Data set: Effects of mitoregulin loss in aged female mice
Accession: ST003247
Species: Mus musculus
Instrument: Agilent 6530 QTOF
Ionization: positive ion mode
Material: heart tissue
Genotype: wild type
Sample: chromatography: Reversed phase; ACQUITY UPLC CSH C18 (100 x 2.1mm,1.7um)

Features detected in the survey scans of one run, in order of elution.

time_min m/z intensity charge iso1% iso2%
4.03 286.238 2.3e3 - - -
4.03 800.522 2.2e3 1 61 -
4.03 181.158 2.2e3 - - -
4.03 535.855 2.2e3 - - -
4.03 549.846 2.2e3 - - -
4.03 476.432 2.1e3 - - -
4.03 151.145 2.0e3 - - -
4.03 111.081 2.0e3 - - -
4.03 147.116 2.0e3 - - -
4.03 107.085 2.0e3 - - -
4.03 149.131 1.9e3 - - -
4.05 518.370 2.9e4 1 29 7
4.05 333.236 8.9e3 1 25 -
4.05 602.462 3.8e3 - - -
4.05 714.383 2.0e3 - - -
4.06 521.292 2.5e4 1 28 -
4.06 523.307 2.2e4 - - -
4.06 710.780 2.1e4 3 66 -
4.06 533.086 7.5e3 2 73 -
4.06 588.441 6.6e3 - - -
4.06 1065.163 5.6e3 2 127 -
4.06 384.320 4.0e3 - - -
4.06 262.148 2.8e3 - - -
4.06 495.333 2.4e3 - - -
4.06 501.340 2.2e3 - - -
4.06 243.184 1.8e3 - - -
4.07 533.336 9.1e3 2 42 -
4.07 476.323 6.9e3 - - -
4.07 261.143 4.8e3 - - -
4.07 555.506 2.8e3 - - -
4.07 600.386 2.2e3 - - -
4.07 550.351 2.0e3 - - -
4.07 611.385 2.0e3 - - -
4.08 1050.655 1.5e4 1 63 24
4.08 1072.637 8.0e3 1 63 25
4.08 738.432 6.7e3 - - -
4.08 739.456 3.7e3 - - -
4.08 380.351 2.1e3 - - -
4.08 649.433 1.9e3 - - -
4.08 724.415 1.9e3 - - -
4.08 780.474 1.8e3 - - -
4.09 609.275 1.7e4 1 30 -
4.09 687.319 1.6e4 1 38 -
4.09 553.213 1.6e4 1 31 -
4.09 665.336 9.8e3 1 37 -
4.09 981.474 5.0e3 1 58 -
4.09 967.456 4.9e3 1 47 -
4.09 764.442 4.6e3 1 46 -
4.09 703.293 4.2e3 - - -
4.09 725.468 3.3e3 - - -
4.09 617.660 2.0e3 2 113 -
4.09 995.488 1.8e3 - - -
4.11 465.315 6.4e3 1 30 -
4.11 272.222 6.0e3 - - -
4.11 254.211 5.3e3 - - -
4.11 483.318 2.0e3 - - -
4.12 256.227 1.3e4 1 19 -
4.12 384.316 5.3e3 - - -
4.12 767.601 3.6e3 1 45 -
4.12 225.209 2.1e3 - - -
4.12 505.333 2.0e3 - - -
4.12 413.271 1.8e3 - - -
4.13 384.786 3.6e3 - - -
4.13 572.351 2.2e3 - - -
4.13 385.282 2.1e3 - - -
4.13 618.403 2.0e3 - - -
4.14 527.478 4.8e3 - - -
4.14 525.366 3.1e3 - - -
4.14 525.497 2.5e3 - - -
4.15 250.178 2.9e4 1 16 -
4.15 191.142 9.3e3 - - -
4.15 181.158 8.1e3 - - -
4.15 220.166 7.0e3 - - -
4.15 641.861 6.5e3 1 59 -
4.15 326.304 5.3e3 - - -
4.15 340.319 5.0e3 - - -
4.15 109.100 4.8e3 - - -
4.15 392.330 3.5e3 - - -
4.15 192.147 3.3e3 - - -
4.15 242.178 2.9e3 - - -
4.15 113.106 2.0e3 - - -
4.15 151.144 1.9e3 - - -
4.16 221.174 2.6e4 - - -
4.16 211.169 2.4e4 1 17 -
4.16 459.415 2.3e4 1 29 -
4.16 208.169 2.0e4 - - -
4.16 198.184 1.8e4 1 20 -
4.16 193.158 1.7e4 1 17 -
4.16 209.159 1.7e4 - - -
4.16 777.654 1.6e4 1 48 13
4.16 489.637 1.5e4 3 90 -
4.16 266.171 1.3e4 - - -
4.16 175.147 1.2e4 1 14 -
4.16 362.303 1.2e4 - - -
4.16 386.326 1.0e4 1 27 -
4.16 222.180 1.0e4 - - -
4.16 173.131 9.7e3 - - -
4.16 584.450 8.1e3 1 35 -
4.16 163.147 7.5e3 - - -
4.16 249.170 7.1e3 - - -
4.16 445.394 6.5e3 - - -
4.16 294.168 4.6e3 - - -
4.16 417.367 4.1e3 1 28 -
4.16 234.204 4.0e3 - - -
4.16 1466.890 3.7e3 1 86 62
4.16 546.358 3.2e3 - - -
4.16 628.475 2.6e3 - - -
4.16 295.174 2.5e3 - - -
4.16 594.371 2.4e3 3 69 -
4.16 149.131 2.3e3 - - -
4.16 107.084 2.2e3 - - -
4.16 476.431 1.9e3 - - -
4.16 369.333 1.9e3 - - -
4.16 784.625 1.9e3 - - -
4.16 739.465 1.8e3 - - -
4.18 399.310 2.9e4 1 23 -
4.18 377.263 7.0e3 1 32 -
4.18 500.430 4.3e3 1 51 -
4.18 806.610 3.6e3 1 53 -
4.18 335.313 3.4e3 - - -
4.18 444.376 3.2e3 - - -
4.18 363.299 3.2e3 - - -
4.18 269.176 3.1e3 - - -
4.18 157.049 3.1e3 - - -
4.18 719.631 3.0e3 - - -
4.18 350.305 2.9e3 1 37 -
4.18 730.486 2.3e3 - - -
4.18 890.543 2.1e3 2 96 -
4.18 477.645 2.0e3 3 77 -
4.18 242.284 2.0e3 - - -
4.19 626.458 7.5e3 1 37 -
4.19 421.195 6.1e3 - - -
4.19 635.486 2.1e3 - - -
4.20 630.068 5.9e3 3 127 -
4.20 556.423 4.3e3 - - -
4.20 363.255 3.6e3 - - -
4.20 944.596 3.2e3 2 110 -
4.20 214.180 2.7e3 - - -
4.20 557.418 2.1e3 - - -
4.20 798.581 1.9e3 1 52 -
4.21 617.911 2.9e3 - - -
4.21 938.582 2.1e3 1 60 -
4.22 531.275 1.7e4 1 36 -
4.22 328.321 1.4e4 1 21 -
4.22 618.386 5.6e3 1 41 -
4.22 681.766 2.7e3 - - -
4.24 348.284 3.0e3 2 48 -
4.24 553.255 2.0e3 - - -
4.25 334.310 1.3e4 - - -
4.25 695.557 4.3e3 1 53 -
4.25 480.812 3.2e3 2 94 -
4.25 682.769 2.8e3 - - -
4.26 552.402 3.3e3 1 35 -
4.26 632.045 2.9e3 3 144 -
4.26 406.252 2.8e3 - - -
4.26 225.209 2.6e3 - - -
4.26 385.265 2.4e3 - - -
4.27 416.337 5.8e3 - - -
4.27 960.611 3.5e3 2 91 -
4.27 960.114 3.3e3 2 92 -
4.27 480.561 3.2e3 2 91 -
4.27 456.403 2.8e3 - - -
4.27 632.712 2.0e3 3 84 -
4.28 399.311 2.9e4 1 29 -
4.28 437.267 5.9e3 - - -
4.28 567.366 4.2e3 3 107 -
4.28 743.453 2.6e3 3 132 -
4.28 646.167 2.2e3 1 43 -
4.29 850.544 8.6e3 2 94 -
4.29 640.410 7.9e3 3 103 -
4.29 317.144 5.3e3 - - -
4.29 646.422 4.1e3 - - -
4.29 261.132 3.4e3 - - -
4.29 561.415 1.9e3 - - -
4.31 389.260 4.1e3 1 33 -
4.31 682.103 3.3e3 - - -
4.31 239.220 2.3e3 - - -
4.31 430.359 1.9e3 - - -
4.32 454.426 6.4e3 1 44 -
4.32 435.309 5.4e3 - - -
4.32 303.129 3.3e3 - - -
4.32 239.223 2.1e3 - - -
4.32 436.324 2.1e3 - - -
4.32 511.287 2.0e3 - - -
4.32 618.398 1.9e3 - - -
4.33 455.335 1.4e4 1 29 -
4.33 450.379 3.6e3 - - -
4.33 646.669 3.3e3 - - -
4.33 646.923 1.9e3 - - -
4.34 322.310 9.3e3 1 26 -
4.34 331.160 3.3e3 - - -
4.34 414.273 3.2e3 - - -
4.34 429.244 2.1e3 - - -
4.35 351.248 1.8e3 - - -
4.37 656.434 2.0e4 1 48 21
4.37 586.358 1.6e4 - - -
4.37 569.332 6.3e3 1 31 -
4.37 421.196 3.5e3 1 31 -
4.37 575.373 3.4e3 - - -
4.37 642.422 2.5e3 1 53 -
4.37 223.116 1.8e3 - - -
4.38 502.318 1.2e4 1 39 -
4.38 284.295 9.9e3 1 22 -
4.38 670.449 9.2e3 1 52 -
4.38 595.504 3.3e3 - - -
4.38 588.373 3.2e3 - - -
4.38 479.389 3.2e3 - - -
4.38 382.367 2.4e3 - - -
4.38 464.376 2.3e3 - - -
4.38 433.351 1.9e3 - - -
4.38 415.339 1.9e3 - - -
4.38 488.303 1.9e3 - - -
4.38 404.346 1.8e3 - - -
4.39 457.288 1.5e4 1 31 -
4.39 558.407 1.4e4 1 43 -
4.39 544.392 1.3e4 1 37 -
4.39 516.333 4.7e3 - - -
4.39 362.302 3.5e3 - - -
4.39 400.322 3.2e3 - - -
4.39 377.270 2.4e3 - - -
4.39 475.317 2.2e3 - - -
4.39 1149.735 2.1e3 1 79 -
4.39 485.357 1.9e3 - - -
4.39 768.523 1.9e3 - - -
4.40 524.372 5.8e3 - - -
4.40 274.273 4.2e3 - - -
4.40 854.554 3.5e3 1 50 54
4.40 279.228 3.4e3 - - -
4.40 809.541 3.1e3 1 75 -
4.40 861.555 2.9e3 1 56 -
4.40 301.210 2.7e3 - - -
4.40 690.934 2.5e3 2 83 -
4.40 398.359 2.2e3 - - -
4.40 225.132 2.1e3 - - -
4.41 437.194 1.8e4 1 26 -
4.41 140.068 1.4e4 - - -
4.41 288.290 9.5e3 1 20 -
4.41 804.838 4.8e3 3 140 -
4.41 172.883 4.6e3 - - -
4.41 466.461 4.4e3 - - -
4.41 604.131 4.0e3 2 53 -
4.41 453.168 3.7e3 - - -
4.41 603.882 3.5e3 2 106 -
4.41 613.387 3.5e3 2 71 -
4.41 546.361 3.0e3 - - -
4.41 420.342 2.3e3 - - -
4.41 1206.747 2.0e3 2 135 -
4.43 422.325 3.8e3 1 38 -
4.43 480.389 3.1e3 - - -
4.43 496.343 2.9e3 - - -
4.43 861.890 2.1e3 - - -
4.43 482.444 1.9e3 - - -
4.44 838.558 5.0e3 1 51 33
4.45 111.116 2.7e4 1 9 -
4.45 125.132 2.3e4 1 10 -
4.45 139.147 2.1e4 1 12 -
4.45 167.179 1.9e4 1 17 -
4.45 153.163 1.9e4 1 13 -
4.45 181.195 1.8e4 1 16 -
4.45 641.595 1.7e4 1 44 11
4.45 195.210 1.6e4 1 14 -
4.45 316.319 1.6e4 1 22 -
4.45 625.622 1.1e4 1 46 -
4.45 209.226 1.1e4 1 16 -
4.45 223.241 5.9e3 - - -
4.45 183.210 5.3e3 - - -
4.45 688.623 3.9e3 1 56 -
4.45 426.391 3.3e3 - - -
4.45 517.339 3.0e3 - - -
4.45 672.649 2.8e3 - - -
4.45 127.147 2.7e3 - - -
4.45 197.225 2.6e3 - - -
4.45 447.308 2.5e3 - - -
4.45 141.163 2.1e3 - - -
4.46 666.640 1.6e4 1 47 12
4.46 363.344 1.2e4 1 26 -
4.46 355.320 9.7e3 - - -
4.46 295.299 7.4e3 - - -
4.46 113.131 4.9e3 - - -
4.46 394.366 3.7e3 - - -
4.46 456.440 3.5e3 1 35 -
4.46 395.292 3.3e3 - - -
4.46 402.393 3.2e3 1 33 -
4.46 169.194 3.0e3 - - -
4.46 416.351 2.9e3 - - -
4.46 665.324 2.9e3 - - -
4.46 511.360 1.9e3 - - -
4.47 250.099 2.2e3 - - -
4.48 100.112 3.0e3 - - -
4.48 240.152 1.9e3 - - -
4.50 804.469 1.4e4 1 55 72
4.50 402.740 6.5e3 2 55 -
4.50 403.738 4.9e3 1 23 -
4.50 348.324 3.3e3 - - -
4.51 628.195 4.0e3 - - -
4.51 783.953 2.9e3 2 104 -
4.51 629.193 2.7e3 - - -
4.51 261.142 2.7e3 - - -
4.51 635.477 2.6e3 - - -
4.51 630.193 2.1e3 - - -
4.52 526.377 3.7e3 1 28 -
4.52 690.600 3.5e3 1 52 -
4.52 783.461 2.6e3 - - -
4.53 458.405 3.6e3 - - -
4.53 480.385 3.3e3 - - -
4.53 796.518 2.0e3 1 57 -
4.54 882.575 2.9e3 1 55 -
4.54 397.277 2.3e3 - - -
4.54 723.631 2.2e3 1 58 -
4.54 795.510 1.9e3 - - -
4.56 359.316 2.5e4 1 23 -
4.56 376.342 1.7e4 1 29 -
4.56 365.324 6.6e3 1 27 -
4.56 450.430 4.7e3 1 36 -
4.56 256.176 3.5e3 - - -
4.56 341.306 3.3e3 - - -
4.56 747.587 3.2e3 1 53 -
4.56 742.631 3.0e3 - - -
4.56 356.348 2.6e3 - - -
4.57 436.340 2.1e4 1 30 -
4.57 256.227 1.7e4 1 19 -
4.57 501.462 5.8e3 1 38 -
4.57 254.211 4.3e3 - - -
4.57 564.425 3.1e3 - - -
4.57 515.477 2.9e3 - - -
4.57 724.463 2.3e3 3 99 -
4.57 459.414 1.9e3 - - -
4.57 452.314 1.9e3 1 48 -
4.58 442.389 6.0e3 1 29 -
4.58 243.163 5.8e3 - - -
4.58 131.034 4.2e3 - - -
4.58 113.024 2.7e3 - - -
4.59 584.031 1.3e4 3 104 -
4.59 875.541 1.3e4 2 109 -
4.59 377.267 9.9e3 1 25 -
4.59 645.629 3.8e3 - - -
4.59 438.525 2.6e3 2 52 -
4.59 438.777 2.3e3 - - -
4.60 671.646 1.3e4 1 50 -
4.60 358.312 8.4e3 - - -
4.60 319.299 2.8e3 - - -
4.60 646.654 2.5e3 - - -
4.61 767.613 7.5e3 1 46 -
4.61 430.368 3.0e3 1 37 -
4.63 384.314 4.7e3 - - -
4.63 408.382 3.6e3 - - -
4.63 525.903 3.1e3 - - -
4.63 556.457 1.9e3 - - -
4.63 717.213 1.9e3 - - -
4.64 526.397 5.7e3 - - -
4.64 384.792 2.5e3 - - -
4.64 460.276 2.0e3 - - -
4.66 261.134 3.5e3 - - -
4.67 551.360 2.3e3 2 97 -
4.67 225.207 2.3e3 - - -
4.67 615.456 2.1e3 2 54 -
4.69 772.463 1.3e4 1 58 24
4.69 721.357 1.2e4 1 51 24
4.69 744.432 8.3e3 1 50 21
4.69 565.302 5.6e3 1 39 -
4.69 798.481 5.5e3 1 66 -
4.69 737.331 3.8e3 1 46 27
4.69 598.463 2.7e3 - - -
4.69 734.805 1.9e3 3 148 -
4.69 758.445 1.9e3 - - -
4.69 805.510 1.8e3 - - -
4.70 395.257 5.1e3 - - -
4.70 245.176 4.7e3 - - -
4.70 444.404 4.2e3 1 35 -
4.70 115.039 3.4e3 - - -
4.70 133.050 3.2e3 - - -
4.70 735.570 2.3e3 - - -
4.70 551.606 2.2e3 2 68 -
4.70 699.376 2.1e3 1 58 -
4.70 402.357 2.0e3 - - -
4.71 436.340 1.6e4 1 26 -
4.71 256.226 1.4e4 1 18 -
4.71 501.463 8.4e3 1 36 -
4.71 272.222 6.2e3 1 20 -
4.71 526.383 3.2e3 - - -
4.71 769.561 3.1e3 - - -
4.71 452.313 3.1e3 1 32 -
4.71 278.210 2.5e3 - - -
4.71 239.221 2.2e3 - - -
4.71 571.431 1.9e3 2 76 -
4.71 249.207 1.9e3 - - -
4.71 547.375 1.9e3 - - -
4.72 254.212 4.2e3 - - -
4.72 466.463 3.5e3 1 42 -
4.72 361.268 2.9e3 - - -
4.72 279.161 2.6e3 - - -
4.72 640.413 2.0e3 - - -
4.73 478.389 1.8e4 1 32 9
4.73 492.405 1.2e4 1 38 -
4.73 756.505 5.6e3 1 52 -
4.73 429.241 5.4e3 1 40 -
4.73 149.023 5.0e3 - - -
4.73 489.874 2.1e3 - - -
4.74 493.398 3.5e3 - - -
4.74 464.373 2.1e3 - - -
